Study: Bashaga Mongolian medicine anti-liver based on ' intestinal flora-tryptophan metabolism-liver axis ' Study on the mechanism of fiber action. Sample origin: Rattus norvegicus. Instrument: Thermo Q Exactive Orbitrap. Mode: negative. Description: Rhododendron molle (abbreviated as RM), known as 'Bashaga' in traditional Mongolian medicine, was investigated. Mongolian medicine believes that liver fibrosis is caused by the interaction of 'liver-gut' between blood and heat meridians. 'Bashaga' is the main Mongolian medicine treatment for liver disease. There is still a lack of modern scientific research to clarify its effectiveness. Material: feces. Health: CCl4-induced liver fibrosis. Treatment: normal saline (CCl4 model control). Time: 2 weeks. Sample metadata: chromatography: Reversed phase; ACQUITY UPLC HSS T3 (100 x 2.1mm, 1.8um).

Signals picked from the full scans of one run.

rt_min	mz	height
4.50	552.3182	1.4e5
4.50	280.6219	1.2e5
4.50	539.2299	5.8e4
4.50	585.3091	5.6e4
4.50	236.0782	4.7e4
4.50	557.3135	4.0e4
4.50	417.2299	3.9e4
4.54	361.2022	3.2e5
4.54	343.1187	1.5e5
4.54	535.3637	1.1e5
4.54	231.1598	7.7e4
4.54	188.1106	7.5e4
4.54	281.7937	6.2e4
4.57	353.2334	5.1e5
4.57	253.1443	3.9e5
4.57	855.4740	3.2e5
4.57	517.3171	2.8e5
4.57	475.2682	2.1e5
4.57	226.8008	1.6e5
4.57	415.2341	1.2e5
4.57	285.1708	6.1e4
4.57	145.9297	5.6e4
4.57	515.3219	4.7e4
4.57	403.1792	4.4e4
4.57	484.2761	4.3e4
4.57	467.3015	4.0e4
4.61	293.1396	3.0e5
4.61	255.8220	1.6e5
4.61	337.2022	1.3e5
4.61	611.3448	1.1e5
4.61	207.9306	1.1e5
4.61	551.3040	1.0e5
4.61	279.1601	1.0e5
4.61	301.1656	9.5e4
4.61	352.2211	7.4e4
4.61	523.2734	6.0e4
4.61	413.2547	4.7e4
4.65	795.4530	4.2e5
4.65	539.3042	2.1e5
4.65	343.2126	1.3e5
4.65	323.1534	1.0e5
4.65	257.1758	9.6e4
4.65	112.9980	6.2e4
4.65	309.1709	5.3e4
4.65	493.2808	4.9e4
4.65	596.3226	4.0e4
4.65	234.8555	3.3e4
4.68	399.1846	3.5e5
4.68	361.2385	2.1e5
4.68	285.2072	2.0e5
4.68	241.1443	1.1e5
4.68	249.8487	9.4e4
4.68	478.3255	8.3e4
4.68	407.2440	6.9e4
4.68	569.2395	5.4e4
4.68	229.1805	5.1e4
4.68	339.2176	4.8e4
4.68	362.7140	3.9e4
4.68	381.2649	3.8e4
4.68	190.8578	3.2e4
4.68	180.8302	3.2e4
4.72	291.1238	3.5e5
4.72	509.1450	3.1e5
4.72	224.8030	2.4e5
4.72	279.7965	2.1e5
4.72	385.2381	1.6e5
4.72	471.2755	1.4e5
4.72	307.1188	1.1e5
4.72	479.3384	1.0e5
4.72	263.1289	8.5e4
4.72	251.8458	7.0e4
4.72	158.9775	6.7e4
4.72	316.7389	6.1e4
4.72	395.2081	5.3e4
4.72	494.3204	5.0e4
4.72	360.7146	4.9e4
4.72	303.1090	4.8e4
4.72	228.7984	4.3e4
4.72	307.1916	4.0e4
4.72	289.7437	3.9e4
4.76	579.2630	3.1e5
4.76	209.9484	2.7e5
4.76	396.2154	2.4e5
4.76	225.0552	2.2e5
4.76	485.3272	2.0e5
4.76	225.9261	1.9e5
4.76	565.2836	1.7e5
4.76	449.1851	1.6e5
4.76	491.3382	1.6e5
4.76	498.2501	1.5e5
4.76	311.2229	1.2e5
4.76	335.1865	9.2e4
4.76	376.2162	8.1e4
4.76	543.2635	7.6e4
4.76	205.8391	7.5e4
4.76	431.2433	5.3e4
4.76	127.8690	4.8e4
4.76	283.1914	4.4e4
4.76	244.8965	4.1e4
4.79	313.2384	4.8e5
4.79	553.3200	4.5e5
4.79	765.4421	3.2e5
4.79	543.3117	2.9e5
4.79	471.2422	2.6e5
4.79	385.2054	2.4e5
4.79	377.2333	2.2e5
4.79	327.1811	2.2e5
4.79	381.9598	2.0e5
4.79	221.1178	1.9e5
4.79	497.3488	1.6e5
4.79	499.3069	1.2e5
4.79	227.1285	9.0e4
4.79	395.1532	8.9e4
4.79	213.8825	8.0e4
4.79	698.9099	7.5e4
4.79	325.1658	5.6e4
4.79	569.3344	2.2e4
4.79	447.2395	1.8e4
4.83	467.3129	5.0e5
4.83	421.3070	3.3e5
4.83	387.2541	2.7e5
4.83	433.2592	2.2e5
4.83	357.2647	1.5e5
4.83	469.2263	1.3e5
4.83	511.2730	9.7e4
4.83	367.0485	9.5e4
4.83	315.1092	8.1e4
4.83	292.6219	8.0e4
4.83	520.3359	5.8e4
4.83	506.3201	4.3e4
4.83	510.3522	3.5e4
4.86	591.3186	3.0e5
4.86	357.1742	2.9e5
4.86	306.8156	1.9e5
4.86	435.2753	1.7e5
4.86	285.1259	1.5e5
4.86	541.3156	1.5e5
4.86	535.2369	1.4e5
4.86	619.2570	1.2e5
4.86	177.0913	8.2e4
4.86	527.3043	7.2e4
4.86	443.2802	6.3e4
4.86	303.1636	5.8e4
4.86	529.3377	5.5e4
4.86	337.2385	4.0e4
4.86	463.2704	3.6e4
4.86	192.9581	3.4e4
4.86	312.2262	3.2e4
4.86	245.9032	3.0e4
4.90	389.2699	2.8e5
4.90	656.3298	2.0e5
4.90	476.3100	1.0e5
4.90	615.3158	8.1e4
4.90	349.2384	5.4e4
4.94	651.4110	4.8e5
4.94	498.2894	3.9e5
4.94	515.3020	3.5e5
4.94	251.0923	2.4e5
4.94	243.1598	1.5e5
4.94	179.1069	1.5e5
4.94	383.2229	1.3e5
4.94	501.2859	8.7e4
4.94	555.3318	8.4e4
4.94	640.2342	7.3e4
4.94	667.2524	6.8e4
4.94	483.3328	6.4e4
4.94	277.1428	4.8e4
4.94	633.2721	4.5e4
4.94	779.3208	4.4e4
4.94	715.3383	4.3e4
4.94	405.2288	4.2e4
4.94	483.2959	4.0e4
4.94	342.8440	3.9e4
4.97	399.1843	3.6e5
4.97	423.2060	1.3e5
4.97	423.2755	3.8e4
5.01	457.2962	1.5e5
5.01	503.2321	1.4e5
5.01	249.0766	6.8e4
5.01	314.8175	6.5e4
5.01	405.1944	6.0e4
5.01	241.8859	4.5e4
5.05	349.2020	2.8e5
5.05	280.1243	2.7e5
5.05	491.2783	1.3e5
5.05	638.3306	1.1e5
5.05	401.2000	9.4e4
5.05	343.2491	7.5e4
5.05	293.6301	7.4e4
5.05	297.8272	4.3e4
5.05	147.9387	3.1e4
5.08	465.3220	2.5e5
5.08	553.2451	2.5e5
5.08	553.2841	2.3e5
5.08	445.2959	1.6e5
5.08	259.1913	1.4e5
5.08	208.9358	1.2e5
5.08	555.3534	9.6e4
5.08	383.2077	9.3e4
5.08	409.2051	8.5e4
5.08	566.2871	6.9e4
5.08	433.2955	5.3e4
5.08	245.1755	5.0e4
5.08	433.2234	4.8e4
5.08	148.9177	3.0e4
5.12	535.3640	4.0e5
5.12	249.1130	3.1e5
5.12	311.1865	2.1e5
5.12	485.2911	1.4e5
5.12	477.3585	5.3e4
5.12	237.0612	3.8e4
5.12	231.9432	3.8e4
5.12	171.0654	3.6e4
5.12	399.2752	3.5e4
5.12	249.8917	3.2e4
5.15	596.3227	4.7e5
5.15	567.2993	2.1e5
5.15	811.4838	2.0e5
5.15	421.1901	1.4e5
5.15	719.4132	1.1e5
5.15	554.3235	8.0e4
5.15	221.1180	6.4e4
5.15	655.4418	4.6e4
5.15	234.1575	2.8e4
5.19	483.2728	3.7e5
5.19	447.3116	3.2e5
5.19	495.3327	2.5e5
5.19	499.3067	1.4e5
5.19	311.1501	1.1e5
5.19	419.2437	8.8e4
5.19	225.0552	7.9e4
5.19	252.7775	6.2e4
5.19	487.2366	5.3e4
5.19	494.3568	4.9e4
5.19	328.0523	4.7e4
5.22	554.2045	5.1e5
5.22	580.1975	4.7e5
5.22	191.8543	4.5e5
5.22	381.1716	4.0e5
5.22	461.2911	3.9e5
5.22	926.4838	3.7e5
5.22	145.8611	3.0e5
5.22	126.9038	2.8e5
5.22	527.1871	2.8e5
5.22	185.8648	2.7e5
5.22	159.8776	2.7e5
5.22	605.2028	2.5e5
5.22	191.9455	2.3e5
5.22	535.2201	2.2e5
5.22	139.8716	2.2e5
5.22	552.1271	2.1e5
5.22	571.1953	2.0e5
5.22	551.3042	1.9e5
5.22	578.2195	1.8e5
5.22	524.3050	1.8e5
5.22	265.1443	1.6e5
5.22	161.8747	1.6e5
5.22	335.1864	1.4e5
5.22	552.2023	1.2e5
5.22	216.0126	1.1e5
5.22	158.8456	9.5e4
5.22	126.8798	9.2e4
5.22	573.1962	8.8e4
5.22	371.1500	8.4e4
5.22	683.1455	8.2e4
5.22	383.2428	8.1e4
5.22	527.2665	8.1e4
5.22	417.1948	7.7e4
5.22	356.0470	7.0e4
5.22	166.8322	6.4e4
5.22	541.2114	6.0e4
5.22	499.3258	5.5e4
5.22	379.2129	3.2e4
5.22	125.8978	2.4e4
5.26	313.2384	4.0e5
5.26	519.3325	2.6e5
5.26	393.1953	2.6e5
5.26	457.2808	1.4e5
5.26	279.1580	1.3e5
5.26	535.2732	1.0e5
5.26	280.6261	9.2e4
5.26	622.1927	9.1e4
5.26	285.2070	8.5e4
5.26	572.3440	4.1e4
5.26	657.4570	3.5e4
5.30	549.1036	4.5e5
5.30	459.1790	2.8e5
5.30	497.3484	2.0e5
5.30	897.4838	1.8e5
5.30	505.3539	1.5e5
5.30	449.2908	1.3e5
5.30	177.0912	1.0e5
5.30	403.2848	9.4e4
5.30	122.8948	5.5e4
5.30	481.3168	5.2e4
5.30	252.9159	4.0e4
5.33	486.3181	4.9e5
5.33	471.2419	2.1e5
5.33	553.3201	2.0e5
5.33	269.1758	1.8e5
5.33	622.2663	9.8e4
5.33	148.9691	2.5e4
5.37	649.2686	4.0e5
5.37	721.4291	4.0e5
5.37	712.2641	3.5e5
5.37	212.8841	3.5e5
5.37	921.4839	3.3e5
5.37	549.2520	2.4e5
5.37	591.3186	2.2e5
5.37	497.2943	2.1e5
5.37	166.8908	1.6e5
5.37	487.1736	1.1e5
5.37	459.1147	1.1e5
5.37	659.3183	9.5e4
5.37	474.2941	5.8e4
5.37	146.0236	5.7e4
5.37	144.8645	5.6e4
5.37	283.0610	2.8e4
5.37	195.8055	2.8e4
5.37	129.0545	2.6e4
5.37	163.0026	2.1e4
5.37	385.2384	1.8e4
5.41	188.8939	3.1e5
5.41	493.3167	2.2e5
5.41	375.1941	1.9e5
5.41	403.2486	1.4e5
5.41	533.3480	1.3e5
5.41	491.2102	1.2e5
5.41	349.2384	7.3e4
5.41	585.4004	6.7e4
5.44	519.2787	1.2e5
5.44	196.9058	9.8e4
5.44	315.2178	8.0e4
5.44	409.2597	5.5e4
5.44	341.1962	4.1e4
5.48	457.2954	1.3e5
5.48	524.3503	8.4e4
5.48	513.2884	6.3e4
5.48	476.3095	3.2e4
5.48	585.3081	2.9e4
5.51	489.3586	5.1e5
5.51	307.1912	3.1e5
5.51	465.2972	2.2e5
5.51	891.4736	2.0e5
5.51	471.2419	1.9e5
5.51	435.3061	1.8e5
5.51	361.1632	1.4e5
5.51	393.1005	1.0e5
5.51	401.2807	8.2e4
5.51	419.2915	8.1e4
5.51	475.3432	7.3e4
5.51	335.2228	6.6e4
5.51	525.2880	6.4e4
5.51	357.2282	5.5e4
5.51	241.9099	4.6e4
5.51	507.3688	4.4e4
5.51	327.1811	2.7e4
5.51	212.9871	2.0e4
5.55	452.2653	4.7e5
5.55	780.5490	3.7e5
5.55	552.1890	2.8e5
5.55	569.1796	2.7e5
5.55	474.2469	2.6e5
5.55	405.2644	2.4e5
5.55	550.1112	2.3e5
5.55	327.2176	2.3e5
5.55	578.1817	2.2e5
5.55	552.1081	2.2e5
5.55	463.3431	2.0e5
5.55	379.2159	1.7e5
5.55	603.1868	1.6e5
5.55	215.8801	1.6e5
5.55	279.1599	1.5e5
5.55	365.2330	1.4e5
5.55	309.2069	1.3e5
5.55	525.1709	1.3e5
5.55	542.1608	1.2e5
5.55	620.1769	8.6e4
5.55	533.2040	8.4e4
5.55	560.1394	5.5e4
5.55	216.8714	2.7e4
5.55	218.8809	2.4e4
5.55	196.9019	2.4e4
5.59	405.1948	1.7e5
5.59	120.8976	1.6e5
5.59	349.2017	1.1e5
5.59	513.3429	9.1e4
5.59	243.1962	4.7e4
5.59	453.2847	3.3e4
5.62	465.3215	2.7e5
5.62	387.2541	2.5e5
5.62	361.2055	1.5e5
5.62	386.2912	7.8e4
5.62	529.2837	6.8e4
5.62	363.2178	3.9e4
5.62	541.2837	3.5e4
5.62	477.2854	3.2e4
5.62	439.2702	3.0e4
5.62	205.9226	2.9e4
5.62	191.9313	1.9e4
